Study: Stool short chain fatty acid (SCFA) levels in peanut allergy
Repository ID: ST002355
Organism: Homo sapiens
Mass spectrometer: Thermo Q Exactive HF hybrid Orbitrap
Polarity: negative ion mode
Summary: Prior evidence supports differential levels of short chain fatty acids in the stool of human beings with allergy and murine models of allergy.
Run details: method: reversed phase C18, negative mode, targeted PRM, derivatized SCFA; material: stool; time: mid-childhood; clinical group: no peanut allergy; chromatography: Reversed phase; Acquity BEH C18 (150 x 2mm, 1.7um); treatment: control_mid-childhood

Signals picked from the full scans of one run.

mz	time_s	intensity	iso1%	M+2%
166.0138	326	6.8e3	-	-
169.0864	326	5.6e3	-	-
419.8890	326	4.8e3	-	-
174.9976	327	2.4e4	-	-
207.0120	327	8.9e3	-	-
249.9051	327	7.0e3	-	-
414.8907	327	6.5e3	-	-
191.1074	327	6.5e3	-	-
240.9249	327	6.0e3	-	-
423.8438	327	5.2e3	-	-
186.8877	327	5.1e3	-	-
182.9211	327	2.6e4	-	-
400.9101	327	7.7e3	-	-
243.0103	327	6.8e3	-	-
225.0620	327	6.7e3	-	-
186.9336	327	6.3e3	-	-
475.8606	327	5.5e3	-	-
287.0639	328	1.8e4	-	-
187.9341	328	7.9e3	-	-
260.0448	328	7.6e3	-	-
207.9837	328	6.2e3	-	-
354.8970	328	6.0e3	-	-
272.9447	328	4.7e3	-	-
235.9894	328	1.2e4	-	-
290.8740	328	6.2e3	-	-
345.8648	328	5.7e3	-	-
166.0138	328	7.2e3	-	-
352.9200	328	6.7e3	-	-
198.9224	328	6.4e3	-	-
292.0557	329	1.4e4	-	-
207.9759	329	6.0e3	-	-
340.9421	329	5.0e3	-	-
402.1493	329	7.3e3	-	-
314.8744	329	6.3e3	-	-
334.8811	329	5.1e3	-	-
320.8915	329	5.0e3	-	-
199.8993	329	1.3e4	-	-
366.9313	329	8.0e3	-	-
228.9942	329	6.9e3	-	-
363.8765	329	6.6e3	-	-
344.9797	329	5.9e3	-	-
466.0688	329	5.7e3	-	-
172.8675	329	5.5e3	-	-
317.8927	329	5.2e3	-	-
429.1683	329	1.8e4	-	-
339.9123	330	6.5e3	-	-
214.9485	330	6.4e3	-	-
178.9937	330	5.9e3	-	-
264.0743	330	5.0e3	-	-
464.0710	330	6.7e3	-	-
325.9070	330	6.6e3	-	-
256.9375	330	5.9e3	-	-
182.9213	330	2.1e4	-	-
359.8533	330	6.2e3	-	-
155.0706	330	5.0e3	-	-
292.8708	331	7.4e3	-	-
481.8777	331	6.9e3	-	-
240.9031	331	6.0e3	-	-
169.0864	331	5.6e3	-	-
287.9132	331	6.6e3	-	-
264.9290	331	5.7e3	-	-
303.9325	331	5.2e3	-	-
190.9043	331	5.1e3	-	-
183.9126	331	4.5e3	-	-
173.0814	331	2.4e4	-	-
314.9358	331	1.5e4	-	-
244.0407	331	1.0e4	-	-
355.8559	331	7.6e3	-	-
271.9249	331	6.7e3	-	-
295.9058	331	5.9e3	-	-
341.9062	331	5.8e3	-	-
240.9250	331	5.7e3	-	-
264.9098	331	5.7e3	-	-
155.0455	331	4.8e3	-	-
218.0152	331	2.4e4	-	-
182.0452	331	1.6e4	-	-
304.9072	331	1.2e4	-	-
280.9278	331	1.1e4	-	-
259.9196	331	7.3e3	-	-
237.8977	331	6.8e3	-	-
174.8868	331	6.4e3	-	-
401.8835	331	5.2e3	-	-
209.8337	332	5.7e3	-	-
172.8675	332	5.7e3	-	-
460.8579	332	5.0e3	-	-
298.8879	332	4.9e3	-	-
294.0350	332	2.3e4	-	-
324.9645	332	1.3e4	-	-
306.9039	332	9.3e3	-	-
316.0170	332	7.7e3	-	-
342.8254	332	5.9e3	-	-
189.0166	332	4.9e3	-	-
222.9195	332	6.1e3	-	-
279.9382	332	1.9e4	-	-
392.9524	332	1.3e4	-	-
300.9325	332	6.1e3	-	-
434.8739	332	6.1e3	-	-
356.9248	332	5.2e3	-	-
166.9261	333	2.0e4	-	-
334.8812	333	5.0e3	-	-
421.8431	333	7.1e3	-	-
385.8686	333	6.0e3	-	-
288.9151	333	5.8e3	-	-
414.8907	333	5.8e3	-	-
267.8484	333	4.9e3	-	-
294.0738	333	1.1e4	-	-
151.0393	333	6.7e3	-	-
316.9328	333	6.0e3	-	-
441.8936	333	5.0e3	-	-
182.0476	333	7.1e3	-	-
171.9405	333	6.1e3	-	-
390.8927	333	5.9e3	-	-
180.8127	334	1.1e4	-	-
489.8720	334	8.0e3	-	-
277.9363	334	6.4e3	-	-
177.9518	334	5.9e3	-	-
300.9197	334	5.7e3	-	-
309.8802	334	5.3e3	-	-
160.9148	334	4.7e3	-	-
166.0138	334	7.5e3	-	-
392.8472	334	6.4e3	-	-
324.9087	334	5.7e3	-	-
294.9154	334	5.5e3	-	-
382.9122	334	5.2e3	-	-
295.8823	334	6.1e3	-	-
155.0455	334	5.4e3	-	-
284.9324	334	5.3e3	-	-
162.9819	334	4.9e3	-	-
303.9504	334	5.4e3	-	-
193.9319	334	5.4e3	-	-
224.8829	334	4.9e3	-	-
365.8899	335	1.1e4	-	-
320.0506	335	6.7e3	-	-
178.9937	335	5.9e3	-	-
163.0394	335	5.8e3	-	-
182.9881	335	4.8e3	-	-
324.9431	335	7.2e3	-	-
183.9127	335	5.5e3	-	-
180.0849	335	9.4e3	-	-
191.1074	335	6.1e3	-	-
162.8385	336	7.4e3	-	-
308.9125	336	5.2e3	-	-
332.9328	336	4.7e3	-	-
377.8446	336	6.3e3	-	-
182.9212	336	2.1e4	-	-
342.9481	336	9.4e3	-	-
249.0323	336	7.2e3	-	-
276.9227	336	6.6e3	-	-
390.8927	336	5.7e3	-	-
164.8949	336	5.6e3	-	-
254.9268	336	5.1e3	-	-
345.8648	336	4.6e3	-	-
189.0529	336	6.5e3	-	-
204.9367	336	6.1e3	-	-
369.9224	336	5.3e3	-	-
197.0429	336	4.9e3	-	-
174.9976	337	2.3e4	-	-
237.9078	337	6.8e3	-	-
243.0117	337	6.3e3	-	-
325.9069	337	6.3e3	-	-
168.9055	337	6.1e3	-	-
464.8795	337	5.5e3	-	-
158.8923	337	6.4e3	-	-
173.1179	337	5.4e3	-	-
264.9288	337	5.1e3	-	-
329.1374	338	6.5e3	-	-
422.9457	338	4.7e3	-	-
430.8620	338	7.8e3	-	-
220.9129	338	6.5e3	-	-
231.9556	338	6.5e3	-	-
166.0139	338	6.4e3	-	-
207.9850	338	6.3e3	-	-
469.9139	339	8.0e3	-	-
225.0620	339	6.4e3	-	-
244.8883	339	6.2e3	-	-
254.9419	339	6.2e3	-	-
198.9223	339	5.7e3	-	-
182.9212	339	1.9e4	-	-
339.9126	339	7.9e3	-	-
236.9123	339	5.4e3	-	-
410.8133	339	5.1e3	-	-
317.8927	339	6.2e3	-	-
267.8873	339	5.8e3	-	-
352.9200	340	7.2e3	-	-
300.9325	340	4.7e3	-	-
180.8128	340	8.1e3	-	-
248.8909	340	6.5e3	-	-
207.0511	340	6.0e3	-	-
181.0170	340	8.5e3	-	-
278.9715	340	7.8e3	-	-
400.9101	340	7.5e3	-	-
250.8844	340	6.1e3	-	-
447.9103	340	7.5e3	-	-
295.9058	340	5.7e3	-	-
216.9666	341	8.8e3	-	-
308.9076	341	8.0e3	-	-
390.8928	341	5.9e3	-	-
207.9845	341	5.2e3	-	-
387.8767	341	4.7e3	-	-
197.1733	341	1.2e4	-	-
181.0156	342	1.4e4	-	-
356.9415	342	8.8e3	-	-
171.0194	342	8.0e3	-	-
235.9904	342	1.4e4	-	-
495.8469	342	1.2e4	-	-
362.9417	342	1.1e4	-	-
243.0111	342	8.8e3	-	-
332.9226	342	1.5e4	-	-
182.9457	342	1.0e4	-	-
160.9755	342	2.0e4	-	-
322.9048	342	1.5e4	-	-
333.9672	343	2.1e4	-	-
462.8796	343	1.5e4	-	-
420.9076	343	1.3e4	-	-
166.9262	343	9.3e3	-	-
300.9971	343	2.0e4	-	-
197.8119	343	1.9e4	-	-
471.9572	343	1.8e4	-	-
463.8968	343	1.0e4	-	-
323.9384	343	2.5e4	-	-
196.3431	343	1.6e4	-	-
340.0036	343	1.5e4	-	-
179.0648	343	1.5e4	-	-
288.1117	343	1.3e4	-	-
328.9515	343	1.0e4	-	-
399.9579	344	2.2e4	-	-
407.9913	344	1.9e4	-	-
336.1036	344	1.9e4	-	-
288.9538	344	1.6e4	-	-
159.0655	344	1.6e4	-	-
261.0691	344	1.4e4	-	-
372.9966	344	1.3e4	-	-
294.9706	344	1.2e4	-	-
312.9359	344	1.1e4	-	-
230.8871	344	1.4e4	-	-
376.9047	344	1.0e4	-	-
273.0926	344	2.2e4	-	-
281.1088	344	2.0e4	-	-
430.1149	344	1.6e4	-	-
180.9292	344	1.3e4	-	-
366.9893	344	1.0e4	-	-
297.0012	344	2.6e4	-	-
343.0072	344	1.9e4	-	-
295.0532	344	1.7e4	-	-
236.0469	344	1.7e4	-	-
445.0529	344	1.6e4	-	-
181.0806	344	1.6e4	-	-
150.0189	344	1.3e4	-	-
301.1240	344	1.3e4	-	-
295.9827	345	1.4e4	-	-
333.0516	345	1.4e4	-	-
178.0587	345	1.4e4	-	-
428.1094	345	1.3e4	-	-
338.0047	345	1.3e4	-	-
488.8952	345	1.3e4	-	-
318.9528	345	1.2e4	-	-
294.9853	345	1.9e4	-	-
297.9623	345	1.7e4	-	-
196.3434	345	1.7e4	-	-
262.0762	345	1.4e4	-	-
447.0534	345	1.2e4	-	-
273.9840	345	1.0e4	-	-
448.0717	345	2.1e4	-	-
199.8990	345	1.3e4	-	-
393.1446	346	1.7e4	-	-
275.9066	346	1.2e4	-	-
350.9244	346	1.1e4	-	-
244.9480	346	2.3e4	-	-
347.0851	346	2.0e4	-	-
154.9275	346	1.7e4	-	-
180.9287	346	1.4e4	-	-
207.9187	346	1.4e4	-	-
462.8798	346	1.1e4	-	-
151.0505	346	2.5e4	-	-
389.1225	346	1.4e4	-	-
356.8314	346	1.2e4	-	-
235.8606	346	1.4e4	-	-
257.9193	346	1.2e4	-	-
179.0649	346	1.2e4	-	-
156.8944	346	1.0e4	-	-
182.9457	346	9.9e3	-	-
243.0113	346	8.8e3	-	-
373.9060	347	1.6e4	-	-
164.0459	347	1.6e4	-	-
252.9970	347	1.6e4	-	-
191.9304	347	1.5e4	-	-
291.9563	347	1.3e4	-	-
282.0737	347	1.2e4	-	-
292.9873	347	1.6e4	-	-
396.8827	347	1.0e4	-	-
180.9121	348	1.0e4	-	-
229.9374	348	8.3e3	-	-
360.9751	348	1.2e4	-	-
256.0385	348	1.1e4	-	-
166.9428	348	9.7e3	-	-
275.9816	348	9.1e3	-	-
293.9539	348	9.1e3	-	-
323.9098	348	8.2e3	-	-
294.9434	348	6.7e3	-	-
168.9197	348	6.7e3	-	-
200.1658	348	6.6e3	-	-
453.8562	348	6.2e3	-	-
157.0499	348	1.1e4	-	-
291.8656	348	7.5e3	-	-
270.9490	348	7.4e3	-	-
156.9151	348	6.6e3	-	-
354.8969	348	6.5e3	-	-
155.8734	348	5.8e3	-	-
325.8627	349	1.1e4	-	-
181.9372	349	1.0e4	-	-
159.1020	349	9.0e3	-	-
235.9626	349	8.3e3	-	-
401.1716	349	2.1e4	-	-
292.9461	349	1.8e4	-	-
166.0135	349	8.3e3	-	-
183.9128	349	4.6e3	-	-
182.9212	349	1.6e4	-	-
277.0947	349	1.0e4	-	-
228.9942	349	6.4e3	-	-
163.0394	349	5.7e3	-	-
199.8990	349	1.1e4	-	-
447.1773	349	1.0e4	-	-
323.9010	349	7.0e3	-	-
464.1674	349	6.3e3	-	-
324.9087	349	5.0e3	-	-
192.8901	349	4.7e3	-	-
174.9147	350	2.6e4	-	-
235.8627	350	1.4e4	-	-
180.9298	350	1.3e4	-	-
273.9189	350	1.3e4	-	-
400.9102	350	8.7e3	-	-
156.9869	350	8.0e3	-	-
254.9419	350	7.6e3	-	-
392.8704	350	7.3e3	-	-
207.8782	350	7.1e3	-	-
214.9485	350	6.5e3	-	-
421.8430	350	5.9e3	-	-
187.8732	350	5.9e3	-	-
159.0656	350	1.2e4	-	-
182.9212	350	1.8e4	-	-
292.9095	350	1.3e4	-	-
172.9821	350	8.9e3	-	-
222.9837	350	7.6e3	-	-
158.8924	350	6.5e3	-	-
489.8306	350	6.4e3	-	-
392.8471	350	5.8e3	-	-
272.9447	350	5.3e3	-	-
332.9327	350	4.9e3	-	-
250.0472	351	1.4e4	-	-
454.2584	351	8.6e3	-	-
157.0863	351	8.5e3	-	-
324.8593	351	7.8e3	-	-
271.9023	351	6.0e3	-	-
189.0529	351	5.8e3	-	-
237.9078	351	5.1e3	-	-
244.9605	351	4.9e3	-	-
172.8675	351	4.8e3	-	-
286.9127	351	7.8e3	-	-
294.0738	351	1.7e4	-	-
237.8977	351	6.1e3	-	-
186.9336	351	5.9e3	-	-
300.9197	351	5.7e3	-	-
250.8844	351	5.1e3	-	-
315.8644	352	6.4e3	-	-
179.0345	352	5.5e3	-	-
174.8868	352	5.0e3	-	-
245.1608	352	9.2e3	-	-
267.8873	352	6.6e3	-	-
280.9386	352	4.8e3	-	-
205.8395	352	1.4e4	-	-
191.9315	352	1.2e4	-	-
192.9707	352	6.9e3	-	-
160.9148	352	5.5e3	-	-
249.0309	352	4.7e3	-	-
342.8254	352	4.5e3	-	-
170.8704	352	9.4e3	-	-
351.0954	352	9.0e3	-	-
366.8882	352	8.0e3	-	-
155.0455	352	5.8e3	-	-
173.1179	352	4.8e3	-	-
166.9261	353	1.8e4	-	-
151.0393	353	7.2e3	-	-
261.8928	353	5.3e3	-	-
217.1081	353	4.6e3	-	-
225.0620	353	4.5e3	-	-
199.8992	353	1.4e4	-	-
267.8484	353	6.0e3	-	-
305.0898	353	4.9e3	-	-
226.1106	353	4.9e3	-	-
271.9249	353	7.5e3	-	-
384.8757	353	7.4e3	-	-
276.9222	353	5.5e3	-	-
482.8784	353	5.0e3	-	-
226.9005	354	4.8e3	-	-
162.8385	354	7.2e3	-	-
272.9547	354	6.4e3	-	-
187.8732	354	5.1e3	-	-
279.9551	354	1.4e4	-	-
232.9982	354	8.2e3	-	-
416.8476	354	6.3e3	-	-
